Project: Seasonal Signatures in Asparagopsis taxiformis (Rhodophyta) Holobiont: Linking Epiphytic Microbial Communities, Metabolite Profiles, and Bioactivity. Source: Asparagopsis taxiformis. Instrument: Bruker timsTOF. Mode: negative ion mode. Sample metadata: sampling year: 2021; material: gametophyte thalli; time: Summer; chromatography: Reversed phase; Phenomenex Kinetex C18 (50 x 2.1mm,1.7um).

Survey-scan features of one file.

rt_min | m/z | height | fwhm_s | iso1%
0.48 | 284.7334 | 1.1e4 | 7 | -
0.48 | 286.7312 | 1.1e4 | 7 | -
0.48 | 390.9782 | 1.0e4 | 7 | -
0.48 | 143.9915 | 9.9e3 | 7 | -
0.48 | 347.0291 | 6.2e3 | 7 | -
0.48 | 360.8408 | 5.9e3 | 7 | -
0.50 | 172.8432 | 6.7e6 | 5 | 1
0.50 | 126.9051 | 5.7e6 | 7 | -
0.50 | 170.8452 | 3.4e6 | 5 | 1
0.50 | 366.7276 | 1.5e5 | 5 | -
0.50 | 128.8934 | 1.2e5 | 5 | -
0.50 | 368.7256 | 8.3e4 | 7 | -
0.50 | 364.7297 | 8.2e4 | 5 | -
0.50 | 412.7157 | 7.7e4 | 5 | -
0.50 | 414.7137 | 7.6e4 | 5 | -
0.50 | 320.7395 | 7.6e4 | 5 | -
0.50 | 318.7416 | 7.1e4 | 5 | -
0.50 | 504.6419 | 5.7e4 | 5 | -
0.50 | 502.6439 | 5.4e4 | 5 | -
0.50 | 322.7377 | 4.1e4 | 5 | -
0.50 | 274.7919 | 3.5e4 | 5 | -
0.50 | 208.9084 | 3.5e4 | 7 | -
0.50 | 322.7781 | 3.4e4 | 5 | -
0.50 | 130.8906 | 2.8e4 | 5 | -
0.50 | 506.6397 | 2.8e4 | 5 | -
0.50 | 320.7804 | 2.4e4 | 7 | -
0.50 | 316.7436 | 2.3e4 | 7 | -
0.50 | 370.9749 | 2.0e4 | 5 | -
0.50 | 174.8818 | 2.0e4 | 7 | -
0.50 | 344.8250 | 1.7e4 | 9 | -
0.50 | 298.8365 | 1.6e4 | 7 | -
0.50 | 300.8347 | 1.6e4 | 7 | -
0.50 | 272.7940 | 1.5e4 | 5 | -
0.50 | 346.8235 | 1.4e4 | 9 | -
0.50 | 278.7878 | 1.4e4 | 5 | -
0.50 | 110.9759 | 1.3e4 | 7 | -
0.50 | 160.8431 | 1.2e4 | 11 | -
0.50 | 256.8257 | 1.2e4 | 7 | -
0.50 | 176.8790 | 1.2e4 | 7 | -
0.50 | 378.7281 | 1.0e4 | 5 | -
